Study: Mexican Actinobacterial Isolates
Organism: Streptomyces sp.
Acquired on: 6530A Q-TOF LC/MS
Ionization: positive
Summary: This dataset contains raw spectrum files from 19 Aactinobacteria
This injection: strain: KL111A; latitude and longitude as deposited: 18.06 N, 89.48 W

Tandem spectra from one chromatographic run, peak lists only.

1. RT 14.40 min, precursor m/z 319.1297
255.114:999 135.120:367 302.108:330 256.105:320 319.134:274 162.050:192 145.097:175 121.064:87 227.133:55

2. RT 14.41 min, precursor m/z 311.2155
98.097:999 148.114:271 238.070:219 192.168:208 190.940:112 124.078:103 205.011:65

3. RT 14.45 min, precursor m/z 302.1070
256.111:999 162.071:964 237.119:424 119.009:162 162.168:143 155.106:133 285.125:125 243.097:100 140.999:89 285.190:45

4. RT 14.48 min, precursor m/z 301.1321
255.113:999 225.064:497 283.096:272 168.556:116 169.392:114 170.393:67

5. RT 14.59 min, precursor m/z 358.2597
258.167:999 199.811:306 218.141:248 259.067:216 84.045:148 217.127:75 301.682:46

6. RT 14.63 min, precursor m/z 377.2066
172.073:999 134.093:498 166.046:327 359.187:319 186.086:199 57.037:162 139.110:140 122.100:53

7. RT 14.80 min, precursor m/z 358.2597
258.169:999 101.024:426 184.171:299 218.130:246 81.075:215 144.064:211 72.078:211 199.100:195 145.046:142 149.056:106 340.258:93 327.142:73 331.054:45

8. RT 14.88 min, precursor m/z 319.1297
256.099:999 228.103:547 172.080:501 201.107:461 214.077:460 127.033:400 274.109:360 284.076:233 188.067:223 149.044:217 245.087:202 136.075:172 142.082:112 257.181:52

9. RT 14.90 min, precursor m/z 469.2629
89.062:999 216.136:532 168.036:388 188.049:342 169.080:302 320.178:282 70.063:282 97.065:239 254.054:236 187.093:234 126.031:227 97.036:226 213.113:220 245.146:201 275.984:171 141.050:167 188.083:121 143.032:83

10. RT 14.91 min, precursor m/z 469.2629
187.093:999 125.055:793 185.117:447 407.225:297 345.194:190 275.150:169 178.070:97 421.296:89 57.036:81 89.028:72 137.052:41

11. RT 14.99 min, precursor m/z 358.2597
216.129:999 263.087:747 57.071:732 95.082:601 144.064:595 105.069:470 122.090:348 218.134:331 159.061:295 258.172:248 259.740:245 162.074:166 358.263:145 243.127:140 162.204:111 122.118:71

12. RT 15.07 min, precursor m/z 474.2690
260.148:999 57.071:414 99.047:229 286.155:205 84.087:198 195.131:119 326.133:94 159.058:45

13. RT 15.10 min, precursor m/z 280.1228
196.067:999 61.084:219 262.104:186 154.035:62 181.165:55 245.089:43

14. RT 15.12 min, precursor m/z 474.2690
260.150:999 146.117:403 286.135:217 106.091:209 123.113:123 138.123:111 189.102:53 331.135:50

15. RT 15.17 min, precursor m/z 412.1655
266.110:999 182.047:682 161.090:307 248.094:297 194.186:209 201.101:203 187.006:94 133.087:53

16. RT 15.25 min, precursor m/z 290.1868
58.064:999 81.067:544 125.070:446 236.170:291 202.102:106 279.950:48

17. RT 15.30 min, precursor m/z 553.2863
125.059:999 187.086:431 281.185:357 245.156:260 443.130:256 389.078:255 231.120:215 283.058:130 452.199:99 240.094:97 139.924:84 403.197:81 176.817:77 111.042:76 400.247:46

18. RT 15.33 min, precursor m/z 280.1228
196.066:999 149.022:271 262.101:193 116.955:150 214.098:136 135.055:100 148.064:69

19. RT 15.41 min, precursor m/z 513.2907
97.061:999 187.091:701 134.088:443 83.045:288 133.083:275 275.140:239 166.055:232 141.085:197 135.071:166 231.120:154 125.096:131 201.078:124 257.125:120 260.066:119 183.098:111 73.061:101 300.705:83 350.155:69

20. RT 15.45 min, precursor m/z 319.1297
138.050:999 121.091:398 172.111:321 301.095:309 200.101:302 228.075:193 241.097:165 162.053:119 191.152:107 256.081:88 162.979:77 256.709:72

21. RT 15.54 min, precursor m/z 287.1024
227.086:999 86.095:581 196.062:486 181.071:184 255.070:60

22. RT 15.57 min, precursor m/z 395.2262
201.111:999 99.045:236 135.080:161 83.082:133 215.125:125 184.165:93 121.063:75 93.073:64 183.096:63 186.085:59 115.042:51 55.016:51

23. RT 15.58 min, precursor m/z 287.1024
227.078:999 191.144:613 169.045:288 181.071:237 210.008:155

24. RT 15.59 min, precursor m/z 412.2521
266.102:999 201.112:968 83.087:285 111.076:218 121.072:162 182.053:125

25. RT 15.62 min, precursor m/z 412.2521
201.107:999 89.063:361 266.133:312 202.883:190 314.081:105

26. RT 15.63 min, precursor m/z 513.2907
81.069:999 187.095:545 185.112:510 169.083:489 133.102:449 97.066:280 87.045:229 70.063:181 187.990:138 469.139:134 275.159:122 297.987:110 351.231:105 81.109:91 89.056:47 398.737:40

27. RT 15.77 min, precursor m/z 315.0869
224.026:999 315.083:479 300.052:376 121.094:229 134.035:180 136.075:96 71.047:49 297.171:48

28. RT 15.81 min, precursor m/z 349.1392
241.099:999 186.086:299 240.095:205 255.116:194 215.083:126 225.079:95 156.071:50

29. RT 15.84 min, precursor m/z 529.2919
171.114:999 154.047:836 251.173:615 133.062:557 197.095:510 374.201:481 225.165:480 217.093:364 194.071:364 376.225:363 99.048:324 328.118:312 209.133:276 511.258:230 296.130:218 384.200:218 211.064:209 481.267:199

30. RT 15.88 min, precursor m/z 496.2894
201.105:999 243.105:447 142.118:436 255.121:355 256.105:308 186.104:291 113.059:251 53.041:245 214.149:207 139.042:166 478.264:141 289.164:134 83.079:113 53.061:75 253.102:53
